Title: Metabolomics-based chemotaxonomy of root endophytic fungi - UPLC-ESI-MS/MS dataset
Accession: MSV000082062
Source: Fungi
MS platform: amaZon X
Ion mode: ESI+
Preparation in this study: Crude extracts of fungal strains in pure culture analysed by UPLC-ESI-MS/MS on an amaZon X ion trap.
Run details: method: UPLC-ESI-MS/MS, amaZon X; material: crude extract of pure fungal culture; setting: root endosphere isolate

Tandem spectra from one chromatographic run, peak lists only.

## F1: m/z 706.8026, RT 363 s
# m/z|abundance %
704.496|1
704.309|2
562.333|7
561.330|43
560.363|100
400.286|2
399.288|7
398.357|34
380.324|6
366.305|2

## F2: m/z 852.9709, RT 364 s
# m/z|abundance %
850.476|5
708.372|12
707.369|45
706.440|100
705.532|2
704.544|3
560.358|4
399.305|7
398.307|22
380.380|3

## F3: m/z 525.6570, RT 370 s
# m/z|abundance %
510.091|74
482.149|100
478.224|48
399.140|64
381.128|39
367.208|40
355.183|35
251.114|25
239.191|28
223.116|28

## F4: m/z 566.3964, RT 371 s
# m/z|abundance %
549.958|4
549.085|6
548.056|5
547.124|4
512.038|4
509.262|5
508.169|30
466.275|5
465.208|27
464.211|100

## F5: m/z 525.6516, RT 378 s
# m/z|abundance %
510.102|57
509.250|68
508.044|91
507.012|100
501.430|65
488.991|56
482.241|49
462.026|72
441.253|48
425.016|59

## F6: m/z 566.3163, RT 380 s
# m/z|abundance %
550.836|23
549.211|27
548.996|43
548.256|83
547.141|100
531.058|23
385.042|27
312.995|26
308.996|27
237.045|26

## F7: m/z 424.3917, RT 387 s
# m/z|abundance %
408.083|12
407.087|50
406.087|46
396.999|13
381.139|36
380.144|100
379.055|16
377.124|10
323.115|12
274.002|13

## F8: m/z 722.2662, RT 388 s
# m/z|abundance %
720.435|69
705.415|28
704.301|100
703.192|39
702.106|32
691.244|17
690.434|48
686.145|26
576.286|17
574.377|41

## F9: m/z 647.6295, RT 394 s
# m/z|abundance %
630.245|22
629.307|79
619.268|13
604.264|27
603.274|100
601.295|9
585.301|21
558.246|11
557.335|17
500.262|8

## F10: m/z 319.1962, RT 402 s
# m/z|abundance %
305.960|1
304.989|17
287.963|18
286.947|100
286.116|2

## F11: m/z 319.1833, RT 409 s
# m/z|abundance %
305.920|2
304.950|14
287.959|15
286.986|100

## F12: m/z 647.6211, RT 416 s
# m/z|abundance %
630.291|31
629.269|99
619.322|12
611.262|11
604.261|36
603.290|100
601.313|21
585.247|20
575.300|11
557.303|31

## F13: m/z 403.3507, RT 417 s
# m/z|abundance %
386.204|21
385.206|100
368.252|15
367.233|75
355.218|17
349.242|23
291.172|10
253.218|11
241.121|21
223.154|11

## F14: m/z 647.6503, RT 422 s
# m/z|abundance %
630.275|22
629.303|63
619.298|17
604.273|42
603.291|100
601.296|19
585.303|21
575.289|13
557.288|24
500.288|8

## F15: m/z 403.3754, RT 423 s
# m/z|abundance %
386.242|16
385.261|100
384.144|38
368.268|12
367.242|54
355.256|23
349.243|17
327.189|10
271.186|8
241.135|13

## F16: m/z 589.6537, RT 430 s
# m/z|abundance %
571.986|11
571.050|29
570.057|9
506.252|54
393.193|100
381.200|10
323.187|11
322.158|81
268.106|11
209.120|13

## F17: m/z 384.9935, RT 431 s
# m/z|abundance %
368.191|12
367.196|64
366.101|100
365.177|18
349.147|16
348.086|23
338.124|14
320.160|9
259.126|10
241.103|10

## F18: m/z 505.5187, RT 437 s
# m/z|abundance %
489.211|33
488.206|69
461.259|27
460.266|100
378.193|13
377.229|61
360.252|10
359.218|48
358.234|8
351.098|9

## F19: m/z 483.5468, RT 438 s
# m/z|abundance %
467.346|6
467.146|16
466.226|100
465.254|15
424.194|5
423.186|5
337.206|6
232.094|21
215.084|11
214.036|51

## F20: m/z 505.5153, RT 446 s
# m/z|abundance %
490.256|17
489.201|100
488.188|20
487.262|18
461.142|14
460.232|29
447.239|30
379.236|14
377.290|19
359.173|12

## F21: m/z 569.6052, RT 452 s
# m/z|abundance %
511.274|5
510.278|26
509.297|100
491.246|2
439.170|1
355.216|1
354.187|2
353.154|15

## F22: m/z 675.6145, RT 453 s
# m/z|abundance %
658.344|34
657.318|75
647.344|18
639.295|9
632.347|30
631.342|100
629.366|18
613.326|18
603.309|10
585.344|21

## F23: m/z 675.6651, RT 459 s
# m/z|abundance %
658.302|35
657.368|73
647.320|14
639.331|9
633.304|6
632.327|36
631.312|100
629.414|17
613.317|18
585.337|20

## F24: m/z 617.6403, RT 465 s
# m/z|abundance %
558.210|10
422.102|13
421.216|100
409.224|12
393.226|45
323.152|12
322.148|75
294.067|11
209.078|13
181.140|9

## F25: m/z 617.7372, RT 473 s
# m/z|abundance %
600.058|11
599.257|14
598.142|23
534.416|21
422.206|23
421.196|100
393.226|31
323.143|26
322.152|86
209.135|20

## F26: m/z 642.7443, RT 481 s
# m/z|abundance %
625.263|21
624.276|61
575.232|36
574.256|100
557.294|12
556.273|25
427.237|5
384.169|8
383.209|24
314.198|15

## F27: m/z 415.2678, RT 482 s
# m/z|abundance %
398.266|2
397.136|3
396.221|3
367.211|3
335.029|3
319.982|14
319.005|100
232.168|4
231.180|21
160.052|3

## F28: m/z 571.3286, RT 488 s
# m/z|abundance %
557.968|8
556.979|31
555.990|100
541.990|3
540.977|10
539.989|8
539.011|20
512.017|9
511.012|34
497.035|3

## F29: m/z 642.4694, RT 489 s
# m/z|abundance %
626.286|13
625.256|39
624.271|99
623.306|16
575.249|28
574.249|100
573.226|15
557.286|13
556.244|35
314.198|24

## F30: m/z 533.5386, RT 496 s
# m/z|abundance %
517.227|19
516.269|58
489.303|29
488.309|100
406.287|15
405.282|58
388.284|7
387.223|36
386.234|11
301.262|5

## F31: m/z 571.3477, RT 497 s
# m/z|abundance %
557.027|22
555.975|62
554.963|28
553.991|35
553.007|100
539.940|16
538.966|49
525.016|28
522.022|16
511.041|19

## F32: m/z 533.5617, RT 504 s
# m/z|abundance %
517.255|26
516.261|92
515.179|13
500.286|12
490.293|10
489.283|35
488.280|100
406.253|27
405.295|77
387.248|51

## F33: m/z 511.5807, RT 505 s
# m/z|abundance %
495.268|30
494.246|100
493.252|19
426.272|7
425.226|11
400.205|10
369.162|8
218.107|7
214.994|8
214.045|46

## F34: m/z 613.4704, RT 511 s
# m/z|abundance %
597.205|23
596.256|100
569.312|40
568.294|90
486.276|28
485.293|89
468.271|16
467.297|70
466.321|21
407.116|31

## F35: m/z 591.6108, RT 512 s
# m/z|abundance %
575.270|29
574.280|100
573.228|40
453.166|14
445.332|14
360.226|79
332.215|27
233.268|47
232.125|85
214.026|29

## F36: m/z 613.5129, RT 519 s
# m/z|abundance %
597.206|26
596.245|100
595.248|36
594.322|55
569.285|38
568.308|80
526.299|17
486.251|16
485.300|56
467.267|26

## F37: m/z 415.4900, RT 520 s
# m/z|abundance %
397.115|14
327.227|7
295.047|45
279.072|9
277.067|9
259.050|7
133.061|21
127.031|10
120.080|10
119.089|100

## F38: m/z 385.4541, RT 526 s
# m/z|abundance %
368.210|21
367.201|100
355.198|10
349.218|17
309.210|10
273.107|10
255.153|14
253.198|10
241.148|11
223.170|10

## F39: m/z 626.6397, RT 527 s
# m/z|abundance %
609.239|32
608.264|98
558.230|14
541.260|25
540.196|26
479.220|21
435.392|14
426.198|25
425.242|100
314.102|14

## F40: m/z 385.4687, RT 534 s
# m/z|abundance %
368.229|26
367.224|100
355.235|10
349.220|20
309.204|8
273.208|8
255.193|14
253.142|9
241.162|11
223.181|9

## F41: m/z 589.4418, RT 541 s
# m/z|abundance %
573.266|30
572.255|99
545.285|35
544.310|100
462.277|22
461.302|99
443.281|55
442.304|17
357.295|16
325.139|12

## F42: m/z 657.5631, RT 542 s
# m/z|abundance %
641.199|32
640.295|92
639.326|100
511.278|48
451.170|36
426.345|49
408.269|25
398.268|40
357.300|26
232.018|34

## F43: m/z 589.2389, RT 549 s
# m/z|abundance %
573.324|24
572.300|82
571.356|27
570.310|33
569.268|53
545.278|30
544.300|100
461.273|81
443.334|49
442.304|29

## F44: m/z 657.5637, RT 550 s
# m/z|abundance %
641.312|27
640.359|100
639.301|55
622.228|19
531.171|28
511.261|32
451.243|17
426.314|24
398.263|27
232.104|21

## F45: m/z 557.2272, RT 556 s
# m/z|abundance %
555.239|7
541.039|4
540.827|3
540.020|30
539.021|100
527.065|12
526.042|36
525.026|36
513.060|8
511.055|3

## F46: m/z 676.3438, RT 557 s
# m/z|abundance %
659.396|21
658.400|48
657.362|100
656.341|19
640.279|28
566.329|23
565.287|82
547.258|17
293.128|26
260.973|23

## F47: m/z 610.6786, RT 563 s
# m/z|abundance %
593.245|25
592.278|100
542.241|8
524.220|13
481.253|12
425.218|18
413.166|9
407.169|13
395.178|9
314.174|21

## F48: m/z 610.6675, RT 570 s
# m/z|abundance %
593.277|40
592.282|100
542.265|17
540.270|10
524.298|14
481.296|14
425.221|22
413.198|8
407.236|9
314.220|19

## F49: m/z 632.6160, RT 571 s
# m/z|abundance %
615.321|8
523.240|8
522.251|32
521.228|100
520.272|26
519.328|7
504.284|2
503.219|5
475.261|3
337.141|4

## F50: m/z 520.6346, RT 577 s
# m/z|abundance %
511.272|1
504.161|2
503.323|17
502.307|82
501.181|2
461.281|1
435.210|2
302.053|1
185.012|8
184.041|100

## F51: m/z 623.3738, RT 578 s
# m/z|abundance %
570.208|13
569.170|77
552.232|9
551.190|73
495.191|39
478.214|13
477.184|37
424.180|17
423.185|100
369.120|46

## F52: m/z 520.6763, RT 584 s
# m/z|abundance %
504.231|7
503.293|32
502.311|100
501.167|2
477.178|3
365.110|5
356.315|7
315.111|3
185.079|2
184.033|58

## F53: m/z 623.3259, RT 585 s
# m/z|abundance %
606.290|100
605.248|30
587.302|30
569.157|43
551.125|40
495.244|43
477.199|55
456.325|28
423.135|76
369.158|53

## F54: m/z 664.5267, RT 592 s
# m/z|abundance %
647.298|37
646.281|100
645.308|41
644.323|86
551.277|26
402.251|21
349.254|36
275.207|29
263.108|39
245.107|38

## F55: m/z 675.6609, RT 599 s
# m/z|abundance %
659.419|22
658.343|48
657.349|100
656.306|9
640.330|8
639.272|9
631.369|6
565.219|5
352.142|5
336.182|5

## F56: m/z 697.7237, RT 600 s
# m/z|abundance %
682.295|26
681.343|46
680.379|65
679.348|42
654.320|74
653.281|37
652.358|100
571.302|36
569.327|45
553.304|31

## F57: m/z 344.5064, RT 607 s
# m/z|abundance %
342.360|37
300.276|73
298.324|34
241.142|31
202.208|20
187.187|67
186.192|100
184.128|36
120.134|76
102.008|25

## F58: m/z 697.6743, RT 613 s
# m/z|abundance %
681.373|19
680.317|57
679.383|28
653.298|33
652.341|100
634.354|14
570.334|27
569.307|68
552.276|13
551.376|48

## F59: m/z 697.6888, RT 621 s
# m/z|abundance %
681.389|43
680.344|53
679.303|48
678.329|36
653.352|35
652.331|100
571.305|37
569.332|60
551.348|47
433.183|77

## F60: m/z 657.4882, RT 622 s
# m/z|abundance %
641.296|35
640.315|100
639.337|36
638.293|18
513.344|27
511.338|17
493.350|23
426.332|18
301.276|36
232.107|25

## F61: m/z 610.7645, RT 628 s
# m/z|abundance %
594.170|16
593.204|33
592.315|65
584.272|19
542.258|28
368.204|27
367.165|100
356.215|82
311.046|69
299.062|53

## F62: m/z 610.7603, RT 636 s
# m/z|abundance %
592.318|14
584.281|13
499.241|58
498.380|22
427.260|7
399.233|24
386.201|7
214.134|44
196.137|100
186.121|19

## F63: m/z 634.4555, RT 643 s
# m/z|abundance %
617.237|16
549.212|47
522.237|25
521.242|100
449.210|22
421.198|36
354.089|10
336.124|53
308.131|44
218.119|8

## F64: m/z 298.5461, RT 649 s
# m/z|abundance %
279.253|42
279.091|100
278.834|19
270.210|25
243.021|7
200.178|32
190.772|14
183.158|56
145.178|18
141.084|49

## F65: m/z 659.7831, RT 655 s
# m/z|abundance %
643.338|26
642.336|100
641.371|33
513.312|17
495.378|14
428.239|26
377.294|19
359.253|19
303.261|46
232.111|23

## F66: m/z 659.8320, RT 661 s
# m/z|abundance %
643.439|23
642.331|100
641.329|24
428.290|22
377.319|11
359.279|25
304.192|11
303.268|36
232.077|17
214.044|14

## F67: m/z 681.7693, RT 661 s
# m/z|abundance %
666.377|34
665.363|26
664.360|77
638.377|61
637.377|64
636.303|100
555.338|36
554.320|36
553.340|93
535.349|47

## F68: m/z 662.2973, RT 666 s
# m/z|abundance %
551.274|4
550.255|27
549.243|99
450.258|8
449.211|33
354.127|8
337.137|22
336.155|100
236.081|5
218.060|13

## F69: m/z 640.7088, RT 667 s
# m/z|abundance %
612.397|17
528.227|14
527.245|46
428.264|10
427.239|34
314.112|6
215.097|8
214.104|67
197.092|13
196.086|100

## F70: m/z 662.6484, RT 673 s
# m/z|abundance %
551.268|6
550.244|23
549.258|100
450.193|7
449.264|33
354.187|11
337.109|18
336.147|96
236.089|4
218.059|11

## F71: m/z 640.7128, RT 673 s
# m/z|abundance %
612.398|18
528.199|15
527.222|34
445.132|5
428.291|13
427.214|35
214.105|52
197.145|13
196.108|100
186.101|7

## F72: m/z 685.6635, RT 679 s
# m/z|abundance %
642.233|4
641.276|32
640.320|100
612.288|5
528.289|3
527.300|4
427.296|4
214.103|7
197.186|2
196.117|13

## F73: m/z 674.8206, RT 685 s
# m/z|abundance %
657.278|26
656.351|100
520.291|32
513.279|58
377.306|34
359.372|25
341.263|22
303.267|63
285.200|22
247.092|74

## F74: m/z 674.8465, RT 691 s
# m/z|abundance %
657.354|34
656.318|100
520.301|24
513.303|60
495.400|36
428.350|37
377.255|19
359.211|32
303.237|64
247.061|67

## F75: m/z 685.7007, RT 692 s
# m/z|abundance %
642.284|5
641.282|33
640.316|100
612.323|3
528.277|3
527.328|3
445.187|2
427.238|4
214.114|5
196.140|14

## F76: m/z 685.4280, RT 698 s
# m/z|abundance %
666.566|10
665.393|6
641.289|21
640.315|98
556.345|22
555.357|62
554.366|100
553.413|20
536.405|7
196.110|13

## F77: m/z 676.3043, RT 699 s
# m/z|abundance %
564.230|18
563.287|94
550.310|10
549.268|49
463.230|37
449.283|17
350.200|47
337.163|19
336.166|100
218.123|10

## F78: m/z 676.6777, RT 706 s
# m/z|abundance %
564.262|24
563.294|100
550.285|12
549.238|48
463.276|35
449.182|17
350.172|62
337.135|13
336.153|82
232.102|11

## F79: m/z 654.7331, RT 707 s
# m/z|abundance %
626.318|18
541.138|23
528.253|16
527.266|28
441.292|34
427.213|18
228.141|28
214.102|45
210.146|100
196.071|83

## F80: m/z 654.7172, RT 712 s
# m/z|abundance %
626.351|16
541.286|32
527.274|23
441.223|21
427.198|9
228.127|25
214.112|47
210.140|100
196.114|58
186.103|8

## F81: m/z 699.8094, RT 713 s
# m/z|abundance %
656.295|5
655.295|29
654.333|100
626.291|4
445.196|2
441.274|2
228.113|2
214.098|3
210.177|10
196.106|5

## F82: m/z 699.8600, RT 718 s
# m/z|abundance %
656.346|5
655.264|31
654.363|100
653.767|2
626.306|3
441.310|3
228.132|3
214.127|3
210.180|11
196.115|7

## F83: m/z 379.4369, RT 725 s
# m/z|abundance %
310.250|22
309.233|100
296.259|20
295.209|62
255.147|19
253.183|69
199.108|21
185.126|18
159.105|16
145.058|22

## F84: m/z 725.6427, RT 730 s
# m/z|abundance %
708.503|10
707.538|18
689.519|8
454.248|14
453.303|54
436.303|26
435.291|100
423.305|9
417.277|14
405.318|16

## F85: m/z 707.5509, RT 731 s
# m/z|abundance %
690.445|37
689.429|58
453.331|16
436.275|20
435.282|100
418.296|15
417.314|40
405.248|10
399.292|17
377.232|10

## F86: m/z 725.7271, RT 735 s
# m/z|abundance %
708.420|8
707.461|17
695.398|12
454.284|18
453.286|59
436.314|23
435.300|100
423.324|13
417.354|16
405.272|13

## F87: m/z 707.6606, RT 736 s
# m/z|abundance %
690.434|31
689.430|69
453.282|14
436.298|28
435.284|100
418.322|12
417.299|51
405.337|15
399.267|21
377.266|11

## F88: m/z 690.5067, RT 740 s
# m/z|abundance %
578.273|17
577.285|61
564.289|21
563.271|91
477.198|16
463.243|37
417.310|16
351.125|21
350.151|100
336.178|50

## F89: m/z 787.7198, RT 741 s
# m/z|abundance %
708.401|19
707.346|53
689.337|13
671.487|8
453.239|32
436.296|35
435.296|100
417.286|14
409.294|20
393.331|7

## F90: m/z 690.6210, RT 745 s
# m/z|abundance %
578.280|10
577.278|48
564.249|15
563.277|77
477.256|11
463.261|30
351.139|18
350.170|100
336.129|39
232.102|10

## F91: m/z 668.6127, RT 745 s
# m/z|abundance %
640.400|9
542.290|13
541.273|27
455.229|10
441.268|10
228.102|36
214.076|11
211.077|12
210.102|100
196.141|23

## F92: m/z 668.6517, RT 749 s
# m/z|abundance %
640.314|10
541.332|33
441.188|17
395.273|11
377.263|13
337.124|8
228.114|37
214.065|16
210.114|100
196.136|19

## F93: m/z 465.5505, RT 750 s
# m/z|abundance %
449.322|25
448.287|9
448.143|20
447.231|100
437.241|10
435.334|10
422.193|17
421.315|71
355.120|26
247.053|12

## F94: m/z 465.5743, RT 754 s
# m/z|abundance %
449.345|46
448.315|38
447.262|100
446.395|38
446.223|37
425.176|41
421.246|43
418.226|41
386.178|32
379.157|44

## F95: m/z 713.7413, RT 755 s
# m/z|abundance %
669.347|24
668.340|100
640.280|3
541.321|4
459.211|2
441.290|3
228.061|3
211.143|3
210.103|19
196.063|2

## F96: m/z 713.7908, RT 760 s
# m/z|abundance %
696.305|4
695.333|7
669.338|32
668.356|100
543.304|10
541.223|5
459.217|3
405.254|4
228.161|3
210.143|24

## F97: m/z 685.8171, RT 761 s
# m/z|abundance %
669.361|31
668.357|100
667.644|36
667.242|6
666.656|65
649.505|6
648.637|8
641.298|18
640.333|73
599.213|9

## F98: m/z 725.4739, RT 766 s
# m/z|abundance %
707.216|10
695.268|8
454.266|14
453.271|74
436.324|30
435.310|100
423.328|15
417.272|14
406.271|6
405.270|13

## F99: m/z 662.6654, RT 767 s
# m/z|abundance %
553.401|26
551.277|21
550.292|22
549.291|86
548.297|12
495.255|14
462.229|12
450.277|14
449.246|28
336.154|100

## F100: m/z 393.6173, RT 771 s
# m/z|abundance %
376.312|22
375.281|78
335.233|40
323.221|43
309.210|83
291.175|26
269.166|72
268.168|100
267.165|50
251.184|23

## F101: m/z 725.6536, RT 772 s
# m/z|abundance %
707.326|10
695.433|8
680.418|16
454.262|15
453.272|65
436.265|26
435.301|100
423.290|15
417.274|14
405.305|10

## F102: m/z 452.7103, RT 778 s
# m/z|abundance %
413.172|14
411.212|26
409.324|12
391.227|12
326.136|22
325.175|28
313.348|23
312.347|100
309.146|36
285.131|26

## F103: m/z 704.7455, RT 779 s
# m/z|abundance %
591.269|11
578.284|26
577.275|100
478.309|7
477.271|27
368.196|11
364.215|14
351.137|22
350.177|99
232.092|17

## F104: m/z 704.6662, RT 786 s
# m/z|abundance %
702.504|23
592.265|7
578.241|28
577.274|95
477.241|20
368.159|7
351.114|14
350.141|100
250.057|6
232.052|12

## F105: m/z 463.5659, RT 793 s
# m/z|abundance %
446.178|5
445.236|17
444.001|5
417.212|11
399.228|14
357.199|8
356.195|20
355.181|100
247.990|5
246.952|6

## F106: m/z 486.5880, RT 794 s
# m/z|abundance %
469.237|15
468.347|29
467.275|16
441.136|26
395.411|57
317.194|15
316.168|26
315.232|100
240.212|25
212.206|12

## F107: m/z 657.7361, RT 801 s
# m/z|abundance %
641.335|34
640.313|100
639.605|9
639.128|6
638.321|13
517.324|7
380.350|9
376.223|6
375.189|25
319.157|7

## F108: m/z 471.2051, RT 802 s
# m/z|abundance %
463.182|54
453.342|69
452.306|95
451.192|100
439.306|56
434.215|86
427.263|63
339.206|81
329.185|53
300.185|59

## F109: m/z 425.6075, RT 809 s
# m/z|abundance %
409.296|71
408.321|100
407.277|98
406.313|17
391.287|25
381.349|22
379.300|28
285.129|16
283.104|21
267.149|33

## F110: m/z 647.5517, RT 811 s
# m/z|abundance %
645.340|26
630.283|27
629.290|77
613.290|23
601.289|23
592.320|16
591.338|56
442.224|28
441.259|100
385.223|30

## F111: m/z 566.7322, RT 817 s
# m/z|abundance %
507.264|6
415.198|8
388.713|15
388.201|43
387.741|26
387.234|100
385.734|6
359.306|7
342.330|15
341.297|74

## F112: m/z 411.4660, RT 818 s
# m/z|abundance %
393.276|48
354.299|19
353.222|100
341.255|15
287.173|12
285.136|38
271.123|17
269.167|45
191.069|19
173.052|13

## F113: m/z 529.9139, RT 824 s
# m/z|abundance %
510.241|56
485.836|55
484.181|100
483.224|42
429.240|43
388.308|37
349.112|41
305.084|66
296.084|33
248.928|31

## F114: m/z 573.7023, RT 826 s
# m/z|abundance %
557.483|34
557.253|34
556.506|72
556.258|49
555.436|52
539.472|66
538.571|43
536.344|53
510.501|31
280.232|100

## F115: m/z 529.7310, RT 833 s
# m/z|abundance %
513.305|33
512.358|51
511.298|36
510.385|31
510.093|22
488.204|25
485.219|100
484.229|47
483.191|95
360.363|57

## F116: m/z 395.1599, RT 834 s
# m/z|abundance %
378.274|18
377.304|86
311.205|100
307.189|21
293.179|45
269.173|61
268.146|54
267.141|24
253.139|21
251.156|32

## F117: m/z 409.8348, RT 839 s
# m/z|abundance %
340.198|8
339.189|30
286.154|19
285.144|100
283.163|24
269.141|8
229.125|8
217.114|10
189.139|13
133.163|9

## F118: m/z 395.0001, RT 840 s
# m/z|abundance %
377.268|100
375.328|34
335.237|25
311.208|44
307.154|19
293.163|29
269.199|46
268.122|84
267.133|24
251.165|27
